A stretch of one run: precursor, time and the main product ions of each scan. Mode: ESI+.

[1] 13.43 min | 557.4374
135.0034   43
158.9645   83
200.9495   58
216.9166   40
226.9512   44
244.8845   46
288.8480   44
336.9198   56
422.9021   38
487.3415   42
513.3685   40
536.5863   38
554.8568   38
557.4371   999

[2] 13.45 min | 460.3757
129.9868   120
145.0986   90
163.0173   100
171.1249   114
250.1760   92
301.2116   116
364.1726   116
393.2808   110
413.3754   90
417.3178   94
418.3267   106
419.9891   104
446.8129   114
460.3761   999

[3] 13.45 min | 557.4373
135.0034   136
151.1293   147
158.9651   243
184.8818   124
188.1706   138
200.9499   126
226.9533   126
284.9209   121
295.9433   121
352.8962   285
515.3364   124
544.6006   183
554.8521   133
557.4375   999

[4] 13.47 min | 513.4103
135.0058   95
150.1280   102
158.9639   111
230.0762   87
239.1600   102
265.1703   85
308.8900   87
320.8612   85
375.9411   96
464.5148   87
510.3192   224
510.5802   110
511.8475   98
513.4119   999

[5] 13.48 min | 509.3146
150.1865   91
173.0806   82
254.2787   84
292.2030   100
305.1518   89
306.8952   119
368.9968   80
371.8197   119
444.8718   109
487.8208   96
502.2870   105
507.3094   132
507.5101   80
509.3116   999

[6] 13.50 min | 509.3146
95.0864   198
150.1304   177
158.9722   194
226.9505   201
270.3188   141
308.8237   145
370.8496   166
388.7791   201
485.8142   180
492.5502   279
494.5739   159
507.3314   177
507.4116   155
509.3164   999

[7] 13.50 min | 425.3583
109.1001   98
139.1416   84
173.0780   74
174.1295   96
185.8954   95
222.9746   91
226.2166   112
252.8749   89
290.1045   109
320.8542   89
374.0105   107
422.4361   79
423.2104   88
425.3578   999

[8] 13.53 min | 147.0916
91.0539   41
93.0692   43
103.9550   98
105.9524   99
106.9571   43
118.0639   42
120.0809   158
121.9651   104
123.9640   220
131.9626   72
132.0667   41
133.9607   124
134.0969   263
135.1042   999

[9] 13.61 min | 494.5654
102.0462   16
104.0117   19
157.0159   17
158.9771   19
166.1552   22
216.7949   17
242.2864   26
254.2818   19
270.3141   27
295.8099   17
333.8267   18
363.7930   20
492.5512   25
494.5657   999

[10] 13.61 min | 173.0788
135.1022   40
146.0905   48
148.1108   77
158.0800   53
160.1019   64
173.0781   999

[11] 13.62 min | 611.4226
200.9557   73
202.0032   73
226.9500   79
270.9767   95
336.9215   95
358.2834   76
362.9167   76
404.9155   100
478.2331   84
530.9952   73
540.8982   75
608.8983   93
609.1439   77
611.4204   999

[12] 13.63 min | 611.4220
135.0011   92
150.1303   87
200.9552   132
235.9117   86
239.1599   90
254.2850   95
265.2735   93
339.2812   89
345.0979   96
357.2670   119
410.8463   93
472.9050   156
505.3332   89
611.4213   999

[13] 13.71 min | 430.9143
90.9749   129
149.0229   232
158.9614   159
226.9506   999
228.9556   80
246.1319   77
267.1996   107
294.9411   91
296.8959   73
307.1435   86
348.9760   87
362.9281   79
428.4207   117
429.3120   162

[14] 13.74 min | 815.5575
175.1392   145
184.0715   999
185.0731   181
216.9238   143
336.9221   158
427.9097   162
492.5423   183
650.8834   122
775.5554   247
777.5551   177
778.5607   158
813.5203   171
813.6830   342
815.5631   780

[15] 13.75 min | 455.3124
115.0728   76
167.1210   52
172.9835   57
226.9532   72
252.8790   61
254.2879   66
270.3086   64
285.3038   56
320.8558   54
413.2718   60
452.5247   54
453.2356   70
453.5269   66
455.3099   999

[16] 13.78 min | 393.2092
150.1256   78
158.9657   167
173.0754   174
174.9367   70
217.1058   87
226.9488   141
238.9078   102
258.9493   101
265.9585   61
266.9916   121
271.0228   102
352.2630   65
391.1843   65
393.2087   999

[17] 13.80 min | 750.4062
158.9671   90
226.9515   160
317.2140   85
352.8869   90
394.2446   94
428.2601   89
709.3817   999
710.3835   745
711.3793   412
712.3800   337
746.8432   293
747.6006   86
747.8492   151
748.8542   130

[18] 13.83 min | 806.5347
135.0036   94
150.1298   101
151.1302   59
226.9514   102
264.0530   60
330.2254   63
464.9046   67
555.2925   64
738.5458   999
739.5522   348
740.1959   60
740.5655   144
803.6049   71
804.7192   80

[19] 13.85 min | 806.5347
135.1029   85
200.9523   84
226.9504   82
284.2897   84
300.9146   82
333.0090   88
455.3128   106
477.8674   82
657.2919   90
738.5464   999
739.5549   635
740.5466   198
760.5178   100
804.8343   100

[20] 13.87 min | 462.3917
107.9659   61
129.9868   66
135.0034   56
154.0869   71
215.2534   55
226.9469   97
242.2833   130
393.2000   59
395.2409   61
405.3224   57
420.3344   100
445.3040   55
459.4276   72
462.3903   999

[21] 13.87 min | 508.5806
146.9987   111
173.1407   107
200.9585   129
242.9419   131
256.2946   117
261.1121   142
268.2923   133
464.5245   228
467.3180   158
469.3280   519
470.3281   154
481.8740   109
506.5500   113
508.5793   999

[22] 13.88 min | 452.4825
135.0011   94
158.1525   158
193.1942   89
228.2330   163
256.2758   106
257.2673   96
299.3252   161
312.3236   82
385.1887   129
385.2238   94
413.2743   119
414.2823   99
450.5522   87
452.4811   999

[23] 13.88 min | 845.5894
136.1087   221
150.1247   103
174.0952   137
226.9502   126
243.9473   129
264.2745   108
279.2919   101
540.8915   114
556.8651   105
632.9238   129
658.5835   112
662.6245   139
774.5349   124
845.5943   999

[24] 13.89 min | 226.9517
50.8986   430
97.1036   930
100.9595   555
112.1203   750
114.1248   513
132.9716   888
145.9558   597
158.9634   874
166.0647   999
167.1803   722
183.0975   750
184.2033   555
211.1156   819
214.1016   569

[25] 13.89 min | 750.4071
132.9854   41
158.9631   39
654.3245   32
693.3498   85
694.3519   85
695.3428   58
709.3804   999
710.2387   31
710.3832   624
711.3809   632
712.3782   181
713.3757   57
746.8460   38
747.8417   31

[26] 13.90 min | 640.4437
150.1310   176
158.9661   188
184.8873   179
200.9518   243
250.2516   167
265.9637   206
266.9816   170
300.8975   200
311.3081   179
362.9226   170
393.2138   161
404.9272   158
638.5965   237
640.4428   999

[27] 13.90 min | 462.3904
158.9677   496
190.9012   238
200.9488   222
226.9519   642
242.2790   456
260.9482   262
268.9421   214
270.3154   266
325.0205   214
327.8792   218
334.3433   218
372.9256   238
393.2133   412
462.3899   999

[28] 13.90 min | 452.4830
102.0926   77
216.9210   75
217.1027   99
228.2329   135
256.2561   85
257.2673   77
296.3338   72
312.2815   74
392.2003   82
410.9432   109
415.0119   77
418.3390   77
450.2482   86
452.4795   999

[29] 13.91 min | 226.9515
90.9768   385
97.1036   355
100.9475   211
111.1148   307
118.9674   313
158.9671   313
167.1367   355
167.1727   319
178.0778   487
180.0699   367
182.0838   397
184.1116   379
184.2026   999
211.1182   325

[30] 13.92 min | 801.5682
150.1305   105
151.1270   87
184.0765   64
198.0460   64
226.9540   193
293.1905   61
432.3474   66
502.9431   71
505.3367   62
628.8155   62
669.4356   63
713.9833   63
799.5389   87
801.5695   999

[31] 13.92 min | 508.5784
135.0105   67
190.0236   82
216.9280   60
217.1000   65
254.2789   103
313.2778   78
329.1659   94
464.5138   62
468.1724   71
469.3277   999
470.3320   390
471.3335   66
506.5353   68
508.5807   371

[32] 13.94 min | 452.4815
102.0905   112
116.1107   100
225.2150   91
228.2297   183
242.2849   100
244.9813   95
246.9289   89
256.2578   212
270.2817   91
393.2180   91
394.1302   86
450.2442   146
450.3103   94
452.4815   999

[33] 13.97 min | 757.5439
158.9625   50
167.0029   49
200.9553   48
217.1116   86
226.9532   130
354.9013   54
688.6623   48
697.3566   49
710.5998   52
712.3779   266
713.3922   66
714.3901   48
719.6152   51
757.5420   999

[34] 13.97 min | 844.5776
150.1335   169
157.0658   188
226.9505   158
262.0909   183
469.2710   152
469.9223   174
472.3500   183
484.2276   158
644.6439   329
662.6365   169
706.6212   149
825.6933   196
841.2423   152
844.5770   999

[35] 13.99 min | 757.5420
226.9510   163
228.2115   85
243.9465   78
267.8801   78
322.2817   84
420.8916   82
430.9196   70
556.8734   74
621.4660   83
712.3885   275
713.3828   141
714.3990   73
755.8239   113
757.5399   999

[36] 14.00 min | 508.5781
111.1195   24
132.9878   30
135.0039   28
155.0619   29
252.2676   23
269.3087   27
320.3446   35
329.1651   28
330.1753   27
382.3001   27
469.3289   999
470.3308   230
506.5671   37
508.5743   147

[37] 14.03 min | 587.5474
270.9813   54
304.9814   69
324.9057   57
334.9404   82
334.9768   87
398.8576   57
402.0397   65
420.8952   54
421.1674   100
422.2027   52
585.3856   64
585.4650   109
585.5397   81
587.5477   999

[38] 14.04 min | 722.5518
135.0035   123
150.1261   104
184.8927   152
200.9548   127
226.9551   112
244.9780   127
271.3208   125
363.3149   131
420.8870   112
433.2912   123
488.8718   114
664.4036   139
720.8267   110
722.5469   999

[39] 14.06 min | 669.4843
136.1133   53
226.9527   84
330.9927   62
362.9203   113
469.3178   52
469.3247   138
469.3410   176
496.4163   55
532.7988   56
625.5154   75
628.5864   60
667.4458   53
667.7878   66
669.4886   999

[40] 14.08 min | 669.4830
150.1312   96
158.9776   107
220.9226   77
265.2738   75
284.8265   95
475.4126   91
500.9628   105
527.8995   89
535.4206   91
584.4564   84
667.1107   78
667.4385   128
667.7894   81
669.4874   999

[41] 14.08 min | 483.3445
158.9620   76
218.9187   102
243.2925   82
258.0659   102
288.9968   79
329.1625   77
352.9092   79
464.4031   91
480.5488   143
481.2538   123
481.2829   128
481.3193   79
481.5414   119
483.3447   999

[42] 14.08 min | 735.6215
135.0008   111
158.9633   198
173.0726   122
226.9520   350
266.9653   134
288.9495   113
362.9297   207
398.9251   128
448.3371   113
563.5031   254
564.5040   128
604.5255   115
718.6273   140
735.6205   999

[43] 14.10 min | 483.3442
150.9336   47
193.0033   51
226.9473   73
280.8906   60
333.2559   50
335.1843   52
381.3392   49
436.4450   54
480.5052   58
480.5554   230
481.3235   64
481.5044   79
481.5546   61
483.3431   999

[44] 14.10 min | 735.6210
135.0000   119
149.0228   133
150.1278   224
158.9632   291
184.0735   119
216.9238   170
289.1761   151
430.9096   315
472.8903   133
518.9615   121
563.5037   269
564.4974   121
733.5358   186
735.6177   999

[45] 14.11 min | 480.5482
157.0657   192
158.9651   196
167.9944   266
256.9066   192
274.8792   196
275.0641   243
284.2964   200
343.1817   196
409.9149   204
413.1488   251
464.4802   282
477.4802   192
478.5320   337
480.5479   999

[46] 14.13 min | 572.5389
123.0921   157
124.0877   120
130.1593   140
133.0988   133
135.0034   202
147.1169   137
149.0155   172
149.1346   153
167.0311   120
173.1322   125
244.2215   137
570.0545   123
570.7294   138
572.5424   999

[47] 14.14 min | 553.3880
216.9236   111
240.2722   111
254.2818   122
255.2856   112
263.1969   124
314.1729   112
469.3433   122
483.3406   187
494.5557   112
506.5642   124
550.6277   587
551.5066   158
551.6313   359
553.3862   999

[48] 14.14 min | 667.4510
158.9656   525
217.0997   459
226.9540   792
261.1311   407
265.9607   444
282.2766   451
324.2387   437
362.9258   489
430.9105   644
469.3282   851
649.6455   422
664.6011   466
665.4448   489
667.4421   999

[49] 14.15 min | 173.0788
135.1052   60
158.0825   39
159.0925   113
160.0982   47
173.0781   999

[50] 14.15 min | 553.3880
148.9379   135
216.9188   166
233.0957   141
241.2574   133
313.1785   221
352.8943   126
469.3336   212
483.3443   230
484.3460   175
494.5426   148
550.6254   999
551.4121   212
551.6282   796
553.3909   524

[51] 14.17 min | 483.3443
173.0883   29
229.2708   23
257.3024   30
260.9288   18
329.1680   38
330.1931   20
344.1853   20
372.3570   24
480.5567   67
481.4619   20
481.5500   73
481.6555   20
481.6905   19
483.3448   999

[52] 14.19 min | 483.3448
135.0004   36
148.9281   26
175.0340   34
329.1617   19
349.1842   24
350.2933   27
377.2541   25
447.4611   21
468.4175   40
480.4596   30
480.5515   140
481.3237   22
481.5528   94
483.3431   999

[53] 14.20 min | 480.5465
132.9877   149
133.9764   114
134.9988   156
195.1743   109
217.1011   124
229.2648   131
242.2816   131
250.1037   117
270.3055   114
275.0510   126
354.9873   114
437.3312   109
478.5303   126
480.5471   999

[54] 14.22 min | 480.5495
174.0322   109
217.1115   98
219.1072   105
255.0600   84
256.2883   172
286.8829   121
294.9308   96
304.3006   92
329.1670   101
400.9988   101
412.3161   86
442.3022   88
478.5282   88
480.5515   999

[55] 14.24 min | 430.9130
90.9730   141
136.1134   113
158.9637   532
160.9681   100
182.8982   133
186.1097   133
200.1153   102
226.9507   999
238.9538   111
247.1664   102
340.9917   111
362.9181   125
428.3095   111
429.3193   133

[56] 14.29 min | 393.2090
108.0860   116
129.9892   131
158.9603   104
226.9446   93
227.9561   98
245.0685   112
255.9286   83
303.0661   100
323.1971   83
324.8988   143
327.0835   108
347.1347   98
391.1844   67
393.2108   999

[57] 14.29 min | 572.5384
133.0681   130
137.1347   142
174.0797   110
200.9510   106
218.1569   114
243.2113   114
286.2219   247
319.0565   114
322.3533   118
403.0182   116
418.3841   120
512.5189   211
570.5236   185
572.5391   999

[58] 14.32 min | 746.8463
216.9210   205
255.0727   172
270.9803   293
430.9372   166
472.8844   190
474.9390   253
540.8824   166
542.9070   175
742.9661   172
743.5774   278
743.8398   178
744.7264   241
744.7766   235
746.8475   999

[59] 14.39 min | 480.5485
107.9681   72
203.0741   73
226.9476   120
238.2531   68
243.2835   67
267.1185   76
309.2121   60
400.9714   81
413.2303   62
432.8567   62
441.3154   58
465.5237   67
478.5451   90
480.5491   999

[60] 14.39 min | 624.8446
217.1105   80
226.9480   79
289.9469   93
352.8993   65
413.9778   100
415.9705   73
455.9851   66
477.9951   107
478.9901   67
540.0085   165
558.0250   80
622.0287   999
622.6675   57
623.0358   270

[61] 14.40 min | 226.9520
100.9575   674
111.1174   571
139.1369   869
142.1556   999
158.9639   765
166.0706   493
166.1655   532
184.2043   623
184.9794   713
185.1120   597
196.1070   636
197.1004   558
211.1244   727
214.1046   649

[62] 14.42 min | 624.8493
226.9496   88
309.9543   96
352.8965   108
362.9201   110
373.9604   69
393.9772   99
420.8819   75
455.9924   111
477.9915   98
488.8632   85
540.0064   92
558.0230   95
622.0279   999
623.0279   195

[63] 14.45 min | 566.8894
158.9641   378
226.9521   999
227.9558   151
282.3116   224
310.3115   245
362.9256   321
430.9167   449
431.9306   235
464.0856   151
497.3655   151
500.2458   177
520.5763   190
564.2609   156
564.5981   214

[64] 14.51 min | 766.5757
150.1280   298
152.1365   99
158.9659   140
226.9517   999
309.9890   89
354.9008   120
362.9248   98
498.8976   123
566.8944   182
634.8671   134
694.8722   95
702.6318   102
763.6320   95
766.5764   691

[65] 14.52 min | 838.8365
150.1283   475
151.1326   295
226.9528   999
294.9344   176
362.9250   176
498.9024   228
566.8896   388
634.8754   237
702.6359   170
702.8743   184
767.5842   164
771.8125   168
835.6636   271
836.6777   477

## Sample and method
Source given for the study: mixed oral bacterial isolates
MS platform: maXis
Material: biofilm extract
Title: LCMS data from oral isolates during in vitro metabolism of sugar and lactate
